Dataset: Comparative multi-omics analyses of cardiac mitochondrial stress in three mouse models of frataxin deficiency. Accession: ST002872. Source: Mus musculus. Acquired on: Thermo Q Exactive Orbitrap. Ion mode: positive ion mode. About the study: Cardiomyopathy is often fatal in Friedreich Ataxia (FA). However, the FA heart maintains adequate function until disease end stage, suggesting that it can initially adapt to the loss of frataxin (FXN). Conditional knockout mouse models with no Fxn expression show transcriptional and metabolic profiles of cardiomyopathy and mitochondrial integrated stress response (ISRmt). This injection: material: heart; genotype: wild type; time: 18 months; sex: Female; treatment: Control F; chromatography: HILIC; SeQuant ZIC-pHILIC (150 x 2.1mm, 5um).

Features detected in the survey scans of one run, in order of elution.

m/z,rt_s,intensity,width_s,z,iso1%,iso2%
270.058,471,1.7e5,14,-,-,-
311.035,471,1.3e5,15,-,-,-
248.027,471,1.2e5,13,-,-,-
202.015,471,7.4e4,14,-,-,-
337.056,471,6.2e4,10,-,-,-
262.069,471,5.5e4,11,-,-,-
158.118,471,5.2e4,70,-,-,-
181.015,471,4.3e4,40,-,-,-
352.011,471,4.2e4,14,-,-,-
164.092,471,4.0e4,49,-,-,-
288.093,471,3.3e4,11,-,-,-
140.070,471,3.3e4,9,-,-,-
150.052,472,9.5e4,8,-,-,-
151.058,472,8.8e4,11,-,-,-
123.092,472,7.7e4,39,-,-,-
150.064,472,5.6e4,14,-,-,-
101.107,472,3.9e4,56,-,-,-
174.039,473,1.0e5,13,-,-,-
254.031,473,9.9e4,15,-,-,-
128.082,473,4.5e4,62,-,-,-
188.092,473,3.8e4,29,-,-,-
126.091,473,3.6e4,83,-,-,-
207.081,475,7.4e4,23,-,-,-
152.057,476,2.0e5,16,-,-,-
188.128,476,9.2e4,37,-,-,-
89.071,476,5.2e4,72,-,-,-
165.066,476,4.4e4,80,-,-,-
165.102,476,3.6e4,42,-,-,-
103.123,477,2.1e5,25,-,-,-
230.140,477,1.1e5,71,-,-,-
272.197,477,1.1e5,11,-,-,-
100.039,477,5.3e4,94,-,-,-
123.079,477,4.0e4,60,-,-,-
157.109,477,3.7e4,20,-,-,-
139.123,478,1.0e5,102,-,-,-
168.066,478,5.8e4,58,-,-,-
192.077,478,4.8e4,14,-,-,-
282.120,480,3.0e5,20,1,13,-
129.102,480,1.3e5,102,-,-,-
167.082,481,7.5e4,99,-,-,-
194.085,481,6.1e4,74,-,-,-
266.093,481,4.0e4,14,-,-,-
244.111,482,3.1e5,14,1,15,-
252.016,482,2.5e5,21,-,-,-
200.122,482,1.7e5,12,-,-,-
369.029,482,9.2e4,21,-,-,-
277.015,482,6.2e4,20,-,-,-
330.060,482,5.1e4,10,-,-,-
327.018,482,5.1e4,20,-,-,-
307.025,482,4.9e4,17,-,-,-
141.048,482,4.8e4,11,-,-,-
227.087,482,4.5e4,16,-,-,-
195.012,482,4.5e4,20,-,-,-
283.096,482,3.6e4,6,-,-,-
371.008,482,3.4e4,17,-,-,-
266.006,482,3.4e4,21,-,-,-
135.003,483,1.4e5,22,-,-,-
383.011,483,8.9e4,18,-,-,-
378.133,483,8.6e4,14,-,-,-
323.003,483,5.0e4,18,-,-,-
191.081,483,3.7e4,71,-,-,-
344.985,483,3.3e4,14,-,-,-
193.118,484,4.1e5,16,1,8,-
160.133,484,1.9e5,16,-,-,-
150.078,484,6.6e4,35,-,-,-
132.138,484,4.6e4,20,-,-,-
229.173,484,4.2e4,16,-,-,-
357.250,486,4.2e4,20,-,-,-
339.133,486,4.1e4,10,-,-,-
198.124,486,3.5e4,15,-,-,-
148.097,487,4.3e5,16,1,7,-
292.992,487,1.3e5,21,-,-,-
353.051,487,7.4e4,22,-,-,-
238.987,487,4.9e4,33,-,-,-
269.081,487,4.2e4,12,-,-,-
224.979,487,3.5e4,22,-,-,-
236.038,488,1.9e5,22,-,-,-
211.039,488,6.7e4,16,-,-,-
328.002,488,6.4e4,21,-,-,-
353.001,488,4.7e4,22,-,-,-
212.128,489,1.1e5,29,-,-,-
311.040,489,5.2e4,20,-,-,-
224.128,489,4.0e4,21,-,-,-
186.149,489,3.9e4,37,-,-,-
235.039,489,3.4e4,17,-,-,-
304.008,489,3.3e4,25,-,-,-
358.012,489,3.2e4,16,-,-,-
182.118,491,2.3e5,41,1,15,-
131.082,491,1.2e5,82,-,-,-
230.033,491,7.3e4,15,-,-,-
172.133,491,6.7e4,31,-,-,-
217.119,491,6.6e4,16,-,-,-
252.066,491,6.6e4,18,-,-,-
368.978,491,5.9e4,25,-,-,-
398.989,492,6.0e4,20,-,-,-
155.082,493,7.7e4,80,-,-,-
165.114,493,5.8e4,72,-,-,-
148.061,493,3.8e4,72,-,-,-
228.028,493,3.5e4,14,-,-,-
187.108,494,1.8e5,13,-,-,-
